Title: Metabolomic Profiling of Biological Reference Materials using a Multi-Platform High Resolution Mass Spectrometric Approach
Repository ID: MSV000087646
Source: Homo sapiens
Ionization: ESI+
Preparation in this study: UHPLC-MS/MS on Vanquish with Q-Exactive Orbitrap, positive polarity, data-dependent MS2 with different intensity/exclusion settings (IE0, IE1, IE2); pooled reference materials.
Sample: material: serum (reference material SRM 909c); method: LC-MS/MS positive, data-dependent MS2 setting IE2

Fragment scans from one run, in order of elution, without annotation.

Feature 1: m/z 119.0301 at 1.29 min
56.9645:3 58.9322:3 58.9974:4 59.9298:31 59.9401:21 59.9987:9 77.0082:4 78.0091:10 83.0142:11 90.9476:3 91.0541:10 96.0194:3 101.0250:100 119.0296:23

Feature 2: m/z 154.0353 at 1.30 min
68.0496:2 100.0243:8 108.0811:2 109.9585:7 113.0080:8 125.9616:2 126.0914:2 130.0166:5 131.0188:100 135.9455:4 136.0245:4 136.0758:6 149.0294:34 154.0347:53

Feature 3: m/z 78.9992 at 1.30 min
56.9650:100 58.5048:5 60.9867:2 67.5100:21 74.9751:1 76.5151:28 77.0127:2 78.9970:3

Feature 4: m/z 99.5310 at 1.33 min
53.0389:2 56.9651:9 57.9350:5 58.9980:78 77.0082:34 82.0137:100 95.0189:8 97.0078:5

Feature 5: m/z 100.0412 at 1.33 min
58.9980:100 77.0082:59 82.0137:91 95.0188:14

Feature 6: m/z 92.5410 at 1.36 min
56.9650:100 64.9548:87 72.0278:13 79.9419:20 81.0332:8

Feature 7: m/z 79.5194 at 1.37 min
53.0025:1 56.9650:100 58.5047:4 58.9610:1 58.9980:1 59.5213:5 67.5099:25 68.0115:1 68.5264:2 71.0291:9 74.9753:1 76.5151:25 77.0082:1 77.0128:1

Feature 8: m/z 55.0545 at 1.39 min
51.0233:2 53.0025:14 53.0389:33 55.0545:100

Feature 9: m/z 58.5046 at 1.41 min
56.9650:100

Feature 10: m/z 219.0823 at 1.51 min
62.9819:6 80.9477:1 82.9447:42 86.9928:3 90.9765:13 150.9324:1 159.0502:40 177.0607:18 201.0719:1 202.0560:3 219.0823:100

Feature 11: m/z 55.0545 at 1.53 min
51.0233:1 53.0025:18 53.0389:37 55.0545:100

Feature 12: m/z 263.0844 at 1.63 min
80.9476:8 82.9447:100 187.2333:3 203.0518:11 204.0025:15

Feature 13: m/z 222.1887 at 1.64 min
79.0522:5 104.1069:100 105.1102:92 183.2180:5 204.0558:33

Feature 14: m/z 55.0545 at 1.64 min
51.0232:2 53.0025:18 53.0389:37 55.0545:100

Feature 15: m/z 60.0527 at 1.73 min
54.0059:1 60.0527:100

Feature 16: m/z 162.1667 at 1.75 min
60.0810:85 85.0283:15 102.0912:23 103.0389:100

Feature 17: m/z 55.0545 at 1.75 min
51.0232:1 53.0025:17 53.0389:37 55.0545:100

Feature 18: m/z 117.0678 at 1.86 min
70.0652:28 71.0684:100

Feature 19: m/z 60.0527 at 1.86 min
60.0446:36 60.0527:100 60.0810:62

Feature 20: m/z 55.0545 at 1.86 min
51.0233:1 53.0025:16 53.0389:37 55.0545:100

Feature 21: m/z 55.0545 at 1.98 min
51.0232:2 53.0025:15 53.0389:38 55.0545:100

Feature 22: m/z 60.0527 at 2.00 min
54.0057:1 60.0527:100

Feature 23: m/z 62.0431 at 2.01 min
55.9825:1 62.0431:100

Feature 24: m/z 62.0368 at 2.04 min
56.3970:2 62.0368:100

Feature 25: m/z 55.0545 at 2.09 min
50.0616:1 53.0025:17 53.0389:33 55.0545:100

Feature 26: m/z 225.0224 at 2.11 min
57.0701:58 118.9923:35 172.8784:37 182.9768:45 194.9789:39 207.0302:60 207.9966:100

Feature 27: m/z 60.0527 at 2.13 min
59.9304:1 60.0446:100 60.0527:63 60.0810:31

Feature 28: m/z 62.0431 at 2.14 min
53.9859:1 62.0432:100

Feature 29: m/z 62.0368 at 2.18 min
50.7769:3 62.0368:100

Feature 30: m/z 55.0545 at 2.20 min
51.0233:1 53.0025:18 53.0389:34 55.0545:100

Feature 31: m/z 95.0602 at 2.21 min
51.9952:100 60.0320:4 77.9740:11 95.0603:2

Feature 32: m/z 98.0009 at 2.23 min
53.9922:100 54.9892:24 55.9346:3 56.9424:15 61.0290:1 61.0352:2 70.0367:1 70.0651:6 72.9371:20 79.9711:2 80.9684:1 80.9745:5 90.9476:9 98.0011:69

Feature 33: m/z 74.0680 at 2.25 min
54.0422:4 54.9795:1 55.9346:6 56.0498:78 56.0578:100 57.0337:28 57.0450:6 57.9349:3 59.0448:2 62.0102:2 62.9318:1 62.9899:2 63.9892:2 74.0680:29

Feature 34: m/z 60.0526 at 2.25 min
54.0059:1 58.0369:1 60.0527:100

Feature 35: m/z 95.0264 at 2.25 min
51.9952:100 60.0321:4 77.9741:11

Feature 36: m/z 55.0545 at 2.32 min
51.0232:3 52.1847:1 53.0025:18 53.0389:36 55.0545:100

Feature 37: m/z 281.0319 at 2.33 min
65.9458:1 100.0755:2 104.1067:3 110.9448:1 143.0314:66 145.0355:2 174.9687:3 196.9424:2 202.0680:16 203.9153:2 204.9046:1 208.8828:2 226.8923:3 281.0321:100

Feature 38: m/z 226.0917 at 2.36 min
138.0069:15 141.9775:29 183.9786:13 208.1079:100

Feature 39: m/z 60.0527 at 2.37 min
54.0057:1 60.0527:100

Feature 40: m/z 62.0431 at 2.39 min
61.9794:5 62.0369:68 62.0432:100

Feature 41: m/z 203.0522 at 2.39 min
70.0651:9 96.1008:4 203.0523:100

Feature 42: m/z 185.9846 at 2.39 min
82.0649:4 84.0443:3 90.9476:4 114.0661:5 124.1117:4 126.0543:7 144.0651:3 168.0473:3 168.1017:100

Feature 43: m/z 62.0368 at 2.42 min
53.7580:2 62.0369:100

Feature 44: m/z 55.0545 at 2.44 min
51.0231:1 53.0025:15 53.0389:37 55.0545:100

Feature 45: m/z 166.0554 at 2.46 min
54.9872:1 60.0558:6 68.9428:1 106.0231:32 107.0071:24 120.0805:16 124.0336:12 148.1119:2 166.0553:100

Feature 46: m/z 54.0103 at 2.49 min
51.7382:81 52.0266:100

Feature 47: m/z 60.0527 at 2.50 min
54.0058:1 60.0527:100

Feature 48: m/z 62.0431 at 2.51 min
61.9794:5 62.0320:21 62.0368:67 62.0431:100

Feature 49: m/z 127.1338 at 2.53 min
68.0495:10 85.0759:100 110.0711:48

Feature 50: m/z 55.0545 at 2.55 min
51.0233:2 51.3185:1 53.0025:15 53.0389:36 55.0545:100

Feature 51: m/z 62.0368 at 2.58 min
62.0321:19 62.0369:70 62.0432:100

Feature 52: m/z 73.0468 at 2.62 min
53.0389:3 54.0422:3 55.0545:77 56.0579:100 57.0532:3 57.0576:7 58.0609:21 61.0106:2 62.9897:1

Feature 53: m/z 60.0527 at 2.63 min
54.0056:1 60.0527:100

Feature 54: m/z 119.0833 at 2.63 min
55.0545:4 56.0579:11 72.0807:28 72.9370:1 73.0840:100 90.9475:1 91.0540:2

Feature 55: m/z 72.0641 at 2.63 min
53.0389:4 55.0545:100 56.0497:5 57.0575:30

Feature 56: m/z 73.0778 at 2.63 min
53.0389:2 54.0422:4 55.0545:61 56.0578:100 57.0532:4 57.0575:7 58.0547:3 58.0609:19 61.0106:1

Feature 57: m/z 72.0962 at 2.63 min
53.0389:4 55.0545:100 56.0497:5 57.0575:29

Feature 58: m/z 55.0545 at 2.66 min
53.0025:16 53.0389:32 55.0545:100

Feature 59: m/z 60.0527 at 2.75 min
53.4040:1 60.0527:100

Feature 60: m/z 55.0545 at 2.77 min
51.0232:1 53.0025:16 53.0389:41 55.0545:100
